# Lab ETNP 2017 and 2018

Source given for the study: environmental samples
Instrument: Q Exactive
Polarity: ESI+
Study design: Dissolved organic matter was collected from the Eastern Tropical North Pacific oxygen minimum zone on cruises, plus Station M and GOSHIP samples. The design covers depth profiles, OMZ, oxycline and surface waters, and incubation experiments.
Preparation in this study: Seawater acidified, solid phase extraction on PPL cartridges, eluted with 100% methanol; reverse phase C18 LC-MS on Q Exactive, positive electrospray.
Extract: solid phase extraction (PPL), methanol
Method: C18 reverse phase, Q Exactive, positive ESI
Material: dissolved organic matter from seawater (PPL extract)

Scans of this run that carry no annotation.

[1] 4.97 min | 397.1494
#m/z	相対強度 [%]
173.0963	37
189.0913	42
199.1120	43
203.1070	39
227.1071	47
231.1018	42
241.1220	50
245.1168	49
259.1326	46
269.1190	45
269.1510	37
271.1335	47
273.1112	47
287.1280	63
291.1228	41
297.1123	37
305.1382	48
315.1231	78
315.1591	75
319.1182	47
333.1336	100
333.1700	42
351.1453	56
361.1284	72
361.1660	55
362.1693	38
379.1339	75
379.1767	44

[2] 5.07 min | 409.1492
#m/z	相対強度 [%]
157.1014	18
201.0912	17
215.1072	22
225.1273	19
227.1070	17
229.1223	19
243.1379	18
253.1227	18
255.1381	18
257.1171	23
271.1334	21
285.1161	21
285.1457	21
299.1284	34
301.1439	17
303.1235	18
317.1390	19
327.1229	27
327.1597	29
345.1335	36
345.1707	23
355.1548	19
363.1446	26
373.1246	27
373.1665	26
391.1340	43
391.1844	26
409.1434	100

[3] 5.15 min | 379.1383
#m/z	相対強度 [%]
145.1011	13
157.1011	17
171.1166	15
173.0959	15
199.1113	15
213.1270	12
227.1075	15
241.1227	18
243.1383	13
255.1015	13
255.1378	17
269.1176	16
269.1537	20
273.1130	17
273.1442	13
287.1283	20
297.1121	15
297.1485	23
301.1439	13
315.1224	27
315.1591	36
333.1338	24
333.1705	15
343.1175	16
343.1543	28
361.1277	33
361.1663	35
379.1364	100

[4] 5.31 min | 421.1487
#m/z	相対強度 [%]
119.0856	12
131.0855	9
145.1009	10
171.1165	9
173.0958	11
199.1118	12
241.1228	10
269.1170	10
279.1379	10
283.1330	12
293.1533	9
297.1121	11
297.1486	15
311.1278	13
311.1642	14
315.1229	10
329.1381	12
329.1758	10
339.1599	20
357.1322	16
357.1704	23
367.1528	10
375.1368	13
375.1868	12
385.1665	22
403.1290	20
403.1835	27
421.1468	100

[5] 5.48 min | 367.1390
#m/z	相対強度 [%]
145.1012	32
157.1011	38
171.1166	33
201.1273	31
215.1071	42
217.1222	30
229.1228	43
243.1019	35
243.1378	39
257.1179	38
257.1541	49
259.1333	29
261.1124	33
275.1279	44
275.1643	32
285.1127	39
285.1485	63
289.1070	35
303.1229	64
303.1593	71
313.1433	32
321.1334	46
321.1700	38
331.1169	32
331.1542	68
349.1274	62
349.1656	77
367.1342	100

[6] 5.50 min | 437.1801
#m/z	相対強度 [%]
119.0856	37
161.0961	40
169.1017	42
171.1170	37
173.0970	41
187.1117	37
215.1081	43
225.1273	37
239.1064	37
253.1230	41
255.1377	37
257.1179	39
267.1384	42
299.1280	37
309.1489	39
313.1440	43
327.1593	77
331.1541	49
337.1437	41
341.1393	44
355.1541	100
359.1501	47
373.1222	41
373.1651	93
383.1460	45
391.1793	51
401.1589	78
419.1734	86

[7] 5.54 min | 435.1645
#m/z	相対強度 [%]
109.0647	7
119.0855	8
123.0801	7
145.1010	7
159.1166	7
161.0958	6
173.0957	7
183.1162	7
211.1124	8
253.1220	7
255.1383	8
297.1484	8
311.1264	7
311.1631	8
325.1432	11
325.1794	7
329.1368	6
353.1378	9
353.1741	7
371.1468	15
371.1914	8
373.1599	9
389.1572	12
399.1371	12
399.1821	7
417.1490	21
417.1951	9
435.1615	100

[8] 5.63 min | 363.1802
#m/z	相対強度 [%]
113.0596	24
119.0856	19
145.1012	20
157.1015	20
171.1167	19
183.1169	19
211.1123	23
215.1064	19
225.1280	25
229.1227	28
239.1065	20
253.1228	24
255.1382	23
257.1174	21
257.1529	24
271.1334	32
271.1692	19
281.1176	18
281.1537	23
299.1277	42
299.1645	47
317.1389	42
317.1754	29
327.1227	24
327.1602	32
345.1331	53
345.1708	46
363.1827	100

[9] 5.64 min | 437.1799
#m/z	相対強度 [%]
83.0494	32
107.0855	41
109.0648	40
119.0853	38
123.0804	34
133.1015	43
135.0804	37
157.1010	38
171.1169	33
173.0961	39
201.0907	33
203.1068	35
225.1277	34
267.1377	37
281.1532	38
285.1490	41
295.1331	34
309.1487	41
313.1437	47
327.1594	56
331.1533	32
341.1378	39
355.1538	82
373.1656	100
383.1471	53
391.1763	35
401.1575	73
419.1729	83

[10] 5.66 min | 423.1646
#m/z	相対強度 [%]
107.0859	16
109.0649	18
135.0804	16
171.1172	18
173.0965	18
187.1117	19
225.1280	17
239.1068	16
243.1390	16
269.1542	16
271.1331	19
281.1179	16
285.1482	18
299.1282	24
299.1643	16
313.1435	23
317.1387	16
341.1429	20
341.1731	23
359.1459	25
359.1888	21
369.1722	20
377.1586	26
387.1363	21
387.1865	23
405.1477	35
405.2031	22
423.1616	100

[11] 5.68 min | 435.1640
#m/z	相対強度 [%]
83.0492	7
93.0698	8
109.0647	9
123.0803	7
171.1162	10
177.0911	8
189.0908	7
199.1107	7
213.1267	8
237.1270	7
279.1377	8
281.1525	8
311.1320	9
311.1631	9
325.1484	9
325.1788	9
329.1372	12
343.1526	8
353.1371	8
353.1748	12
371.1464	14
371.1904	10
389.1546	11
399.1423	9
399.1865	9
417.1437	14
417.1922	14
435.1618	100

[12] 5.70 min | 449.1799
#m/z	相対強度 [%]
83.0493	10
107.0855	11
109.0648	10
119.0856	12
135.0806	10
145.1013	11
157.1011	9
161.0963	11
171.1169	10
173.0962	11
175.0752	9
183.1170	10
185.0962	10
199.1114	10
211.1120	9
241.1223	10
269.1543	9
279.1378	10
297.1490	10
339.1592	10
367.1514	16
371.1492	9
385.1651	19
387.1804	12
403.1772	13
413.1535	16
431.1709	25
449.1855	100

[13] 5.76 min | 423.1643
#m/z	相対強度 [%]
107.0855	18
123.0801	19
145.1013	18
149.0962	18
171.1166	18
215.1069	17
225.1274	22
229.1221	20
253.1235	20
257.1165	17
267.1381	19
285.1485	18
299.1283	22
299.1646	18
313.1441	23
323.1639	17
341.1426	26
341.1690	25
345.1321	17
359.1476	30
359.1881	23
369.1714	20
377.1583	26
387.1365	23
387.1853	32
405.1482	39
405.1956	18
423.1605	100

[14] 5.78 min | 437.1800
#m/z	相対強度 [%]
83.0493	17
107.0855	20
109.0648	19
123.0805	17
135.0803	20
157.1012	23
159.0807	19
173.0957	24
203.1061	17
229.1227	18
241.1224	19
253.1228	19
257.1172	18
281.1535	23
285.1486	18
309.1484	26
313.1435	25
327.1591	23
341.1390	19
355.1537	31
355.1918	18
359.1487	18
373.1630	33
383.1484	19
391.1775	27
401.1546	35
419.1706	42
437.1864	100

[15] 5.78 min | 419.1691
#m/z	相対強度 [%]
105.0693	7
107.0850	6
109.0641	6
157.1001	6
159.1156	6
171.1155	6
173.0949	5
187.1101	5
209.1311	6
211.1099	6
213.1264	6
253.1204	5
267.1380	8
295.1302	8
309.1461	8
313.1407	7
327.1564	9
337.1405	8
337.1773	6
341.1349	7
355.1529	14
355.1931	8
357.1653	7
373.1656	9
383.1464	10
401.1556	17
401.1958	7
419.1645	100

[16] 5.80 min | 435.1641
#m/z	相対強度 [%]
83.0490	8
105.0695	7
109.0646	8
119.0856	9
135.0798	8
157.1012	10
187.1111	7
199.1114	7
225.1262	7
269.1161	8
269.1525	7
311.1265	7
311.1630	8
325.1417	8
325.1791	7
329.1373	7
343.1516	9
353.1367	7
353.1740	11
371.1455	13
371.1889	13
389.1573	8
391.1719	7
399.1329	9
399.1866	13
417.1447	18
417.2018	11
435.1603	100

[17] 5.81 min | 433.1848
#m/z	相対強度 [%]
81.0700	8
95.0856	8
107.0854	10
119.0856	10
121.0648	9
147.1166	8
173.0965	8
175.1120	8
209.1330	9
215.1071	10
223.1117	8
229.1227	8
241.1228	9
249.1275	8
267.1376	8
309.1486	9
323.1645	12
327.1578	12
341.1754	12
351.1590	10
355.1542	10
369.1708	19
371.1846	8
387.1858	12
397.1645	14
415.1326	9
415.1781	22
433.1887	100

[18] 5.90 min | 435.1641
#m/z	相対強度 [%]
83.0492	9
107.0855	9
119.0851	7
121.1005	8
157.1007	9
159.1171	9
173.0953	8
177.0901	8
183.1160	7
187.1108	8
211.1101	7
213.1261	7
215.1058	7
255.1360	7
279.1364	8
325.1434	9
325.1776	8
343.1526	7
353.1357	8
353.1734	13
371.1442	9
371.1893	13
389.1540	9
399.1329	9
399.1860	11
417.1449	18
417.1916	11
435.1598	100

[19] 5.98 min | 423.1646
#m/z	相対強度 [%]
95.0855	50
107.0855	56
109.0647	55
119.0854	47
123.0804	45
159.0805	47
161.0964	53
171.1171	51
173.0964	74
187.1116	45
203.1069	42
231.1017	43
241.1220	42
271.1335	46
281.1524	43
299.1277	53
299.1647	49
313.1439	49
331.1544	45
341.1381	49
341.1745	84
359.1463	83
359.1872	63
377.1553	62
387.1345	54
387.1846	91
405.1469	100
405.2013	56

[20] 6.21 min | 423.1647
#m/z	相対強度 [%]
119.0856	47
145.1014	48
147.0804	52
149.0958	49
157.1012	52
171.1169	59
173.0956	55
187.1120	47
225.1280	52
241.1225	50
255.1379	53
257.1176	47
271.1327	49
281.1543	57
295.1695	47
313.1436	76
313.1801	47
331.1549	49
341.1389	47
341.1750	82
359.1474	76
359.1865	74
369.1700	48
377.1583	59
387.1838	100
388.1871	53
405.1526	67
405.1988	75

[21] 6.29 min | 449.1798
#m/z	相対強度 [%]
83.0494	9
95.0854	9
105.0700	10
107.0857	13
109.0648	11
119.0855	15
133.1011	10
135.0804	9
145.1012	11
159.0806	9
161.0965	9
173.0963	10
177.0911	8
203.1071	9
209.1326	11
217.1227	9
325.1432	11
339.1590	14
339.1968	10
367.1528	9
367.1910	12
385.1638	11
385.2014	12
403.1748	12
413.1974	11
431.1624	18
431.2144	9
449.1774	100

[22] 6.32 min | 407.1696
#m/z	相対強度 [%]
89.0596	24
119.0852	11
133.0860	16
135.0803	12
159.1166	11
177.0914	12
185.1322	10
187.1117	11
215.1065	10
241.1229	11
255.1398	14
269.1541	14
283.1341	15
283.1635	13
297.1478	21
297.1844	14
301.1430	15
315.1580	17
325.1426	19
325.1793	16
343.1530	25
343.1898	17
361.1636	19
371.1466	21
371.1916	15
389.1540	36
389.1966	16
407.1669	100

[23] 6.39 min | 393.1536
#m/z	相対強度 [%]
107.0856	17
119.0853	14
157.1014	12
171.1165	13
173.0959	12
197.1330	13
199.1117	15
213.1283	12
227.1065	12
255.1368	12
269.1534	15
283.1329	13
283.1697	17
287.1638	12
301.1430	15
301.1799	12
311.1641	23
315.1592	14
329.1381	20
329.1751	31
339.1592	12
347.1489	15
347.1835	15
357.1320	14
357.1701	28
375.1417	20
375.1808	37
393.1516	100

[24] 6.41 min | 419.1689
#m/z	相対強度 [%]
81.0699	5
93.0699	6
95.0490	5
107.0854	6
147.0801	5
159.0804	5
187.1115	5
211.1480	5
215.1066	5
227.1073	5
253.1582	6
267.1375	6
295.1687	5
309.1479	8
313.1434	5
327.1583	7
337.1422	5
341.1375	5
341.1759	5
355.1517	7
355.1934	9
373.1616	8
375.1780	5
383.1444	7
383.1896	8
401.1528	14
401.2035	11
419.1671	100

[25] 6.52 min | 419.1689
#m/z	相対強度 [%]
81.0698	6
107.0852	5
119.0850	7
123.0798	6
133.1006	5
135.0799	6
157.1005	5
173.0951	5
183.1162	5
185.0956	6
195.1160	6
201.1262	5
267.1368	6
281.1524	7
309.1459	6
309.1828	5
337.1786	6
341.1731	5
355.1575	10
355.1873	10
373.1612	8
373.2002	7
375.1752	7
383.1451	5
383.1873	8
401.1519	14
401.2045	12
419.1656	100

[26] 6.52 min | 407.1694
#m/z	相対強度 [%]
107.0854	11
109.0648	10
171.1163	15
173.0962	9
183.1169	9
197.1323	10
213.1272	9
229.1228	10
241.1222	12
255.1381	9
269.1536	13
283.1693	10
297.1483	13
297.1847	10
301.1434	12
315.1589	17
325.1433	12
325.1802	13
329.1388	11
343.1535	24
343.1909	18
353.1749	11
361.1620	16
371.1482	14
371.1873	15
389.1540	28
389.2030	21
407.1675	100

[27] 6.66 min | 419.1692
#m/z	相対強度 [%]
93.0699	6
107.0856	8
109.0648	7
119.0856	8
123.0803	8
133.1011	6
157.1012	8
173.0961	7
221.1325	6
269.1527	6
281.1531	7
295.1696	8
309.1478	7
309.1861	7
327.1584	7
337.1789	10
341.1766	6
355.1532	8
355.1906	13
357.1671	7
365.1743	6
373.1645	10
373.2029	8
383.1478	7
383.1867	11
401.1520	17
401.2043	14
419.1675	100

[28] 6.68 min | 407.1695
#m/z	相対強度 [%]
107.0852	10
109.0644	9
119.0852	9
121.1009	10
135.0798	10
159.1165	10
171.1162	9
187.1114	9
199.1116	9
227.1420	9
241.1226	10
261.1106	9
269.1523	14
283.1354	10
283.1681	10
297.1479	12
325.1418	12
325.1792	14
329.1371	10
343.1522	19
343.1901	14
353.1746	9
361.1632	13
371.1448	13
371.1866	13
389.1553	23
389.1985	16
407.1662	100

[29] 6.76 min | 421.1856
#m/z	相対強度 [%]
81.0701	10
93.0699	10
105.0700	10
107.0855	15
109.0650	11
121.0648	10
121.1011	11
135.0802	13
145.1012	13
157.1008	10
171.1166	12
199.1120	12
209.1328	12
213.1275	10
241.1214	11
269.1534	12
297.1482	15
311.1644	18
329.1756	12
339.1587	16
339.1960	14
343.1540	10
357.1690	23
357.2075	10
375.1794	13
385.1609	20
403.1713	33
421.1889	100

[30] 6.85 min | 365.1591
#m/z	相対強度 [%]
95.0856	24
107.0852	25
119.0856	24
145.1010	28
157.1010	26
159.1169	24
171.1169	33
173.0957	32
213.1284	25
227.1428	24
231.1383	24
241.1224	25
241.1587	26
255.1380	35
259.1324	26
273.1485	30
273.1837	24
283.1694	37
287.1642	26
301.1436	48
301.1796	72
319.1534	41
319.1910	32
329.1373	33
329.1754	50
347.1485	69
347.1860	60
365.1572	100

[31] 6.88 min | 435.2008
#m/z	相対強度 [%]
83.0494	38
95.0492	37
107.0856	49
109.0649	55
131.0857	36
133.1011	35
143.0858	35
149.0965	39
157.1013	43
159.1172	41
161.0963	49
171.1166	40
173.0963	45
175.1121	36
177.0914	37
185.1325	38
213.1276	40
255.1382	40
269.1524	36
311.1641	62
325.1805	35
343.1908	37
353.1750	61
357.1704	39
371.1856	94
389.1947	49
399.1767	67
417.1935	100

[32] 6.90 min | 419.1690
#m/z	相対強度 [%]
93.0701	6
95.0491	6
107.0856	7
109.0649	6
119.0857	8
121.1014	8
133.1012	6
135.0804	6
157.1016	7
161.0965	7
171.1170	6
173.0961	6
175.1120	7
201.0916	7
213.1276	6
227.1078	6
281.1533	7
327.1951	6
337.1804	8
341.1736	7
355.1529	8
355.1909	17
373.1636	7
373.2020	7
383.1859	12
401.1494	12
401.2012	16
419.1675	100

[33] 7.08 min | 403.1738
#m/z	相対強度 [%]
105.0697	5
107.0856	4
133.1011	5
145.1013	6
157.1011	4
159.1167	5
171.1169	5
173.0959	5
183.1170	5
187.1118	4
197.1324	4
279.1375	4
293.1531	5
297.1487	4
297.1848	4
311.1640	4
311.2005	4
325.1797	4
339.1586	5
339.1972	4
341.1728	4
357.1688	6
357.2067	6
359.1845	4
367.1524	4
385.1611	12
385.2050	8
403.1728	100

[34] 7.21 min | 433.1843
#m/z	相対強度 [%]
83.0493	7
93.0699	7
105.0700	10
107.0856	11
109.0647	7
119.0856	11
121.1011	8
133.1011	12
145.1010	10
149.0966	7
159.0804	7
173.0965	8
175.1123	8
199.1119	11
227.1068	7
265.1592	8
309.1491	8
309.1851	8
323.1652	7
325.1792	8
341.1743	9
369.1696	9
369.2065	13
387.1799	8
397.2019	11
415.1657	17
415.2208	16
433.1821	100

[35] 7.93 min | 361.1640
#m/z	相対強度 [%]
93.0700	8
119.0858	9
123.0804	7
133.1011	8
145.1016	8
157.1014	8
171.1170	11
173.0965	8
175.1112	7
185.1327	8
187.1122	9
197.1326	8
209.1329	8
215.1071	8
255.1375	11
269.1540	12
283.1333	10
283.1690	11
297.1482	12
297.1844	12
301.1801	9
315.1591	16
315.1961	16
325.1425	10
325.1807	10
343.1562	18
343.1879	19
361.1623	100

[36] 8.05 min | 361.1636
#m/z	相対強度 [%]
105.0701	6
107.0857	7
119.0857	7
121.1009	7
123.0806	7
133.1012	7
135.0804	7
145.1013	6
157.1013	8
185.1328	7
197.1333	6
209.1319	6
223.1490	7
241.1217	6
255.1385	7
255.1745	6
269.1539	10
283.1691	10
297.1486	9
297.1847	11
301.1446	6
315.1595	11
315.1954	7
325.1429	7
325.1804	8
343.1529	16
343.1901	15
361.1624	100

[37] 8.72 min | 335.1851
#m/z	相対強度 [%]
95.0856	13
105.0700	13
107.0856	16
109.1013	17
119.0855	13
121.1012	14
123.0805	12
133.1012	14
145.1013	11
159.1169	19
173.0964	15
173.1323	13
185.1331	12
201.1269	11
205.1231	15
229.1227	11
229.1583	11
233.1170	17
243.1381	11
257.1531	15
271.1695	22
289.1797	17
299.1636	18
299.2003	19
317.1746	34
317.2115	12
318.1785	18
335.1833	100

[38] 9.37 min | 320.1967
#m/z	相対強度 [%]
113.0597	100
114.0631	51
115.0645	33
243.2150	2

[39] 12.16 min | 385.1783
#m/z	相対強度 [%]
123.0417	7
324.3268	23
385.1784	100

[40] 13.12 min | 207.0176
#m/z	相対強度 [%]
84.9459	1
98.9613	1
102.9562	1
115.9642	100
116.9719	8
133.9747	45
138.9800	2
142.9758	1
148.0864	1
156.9908	12
165.1136	2
165.9912	8
184.0017	14
190.0975	1
207.0180	3

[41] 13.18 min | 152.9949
#m/z	相対強度 [%]
79.9969	5
88.0044	12
88.0231	3
88.9525	16
89.0020	100
97.0097	9
98.0073	55
98.0175	13
100.0143	32
101.0116	10
102.0217	3
106.9630	5
107.0124	2
109.0194	6
111.0203	4
111.9684	67
112.0180	51
115.9641	8
117.9596	33
118.9676	5
121.0232	3
127.9896	4
129.9790	34
130.0167	5
133.9745	5
135.9702	18
140.9754	14
152.9948	4

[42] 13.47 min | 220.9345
#m/z	相対強度 [%]
90.9767	100
93.0702	1
105.0336	2
107.0857	2
109.0642	1
111.0439	1
119.0857	2
125.0597	1
133.1012	4
137.0598	8
137.0957	1
147.0802	2
147.1167	2
151.1123	2
157.1019	1
161.0961	13
162.0909	1
165.0548	13
165.0902	2
174.9847	1
175.1119	7
175.1476	1
177.0903	1
179.1064	9
193.1218	3
203.0703	2
203.1064	4
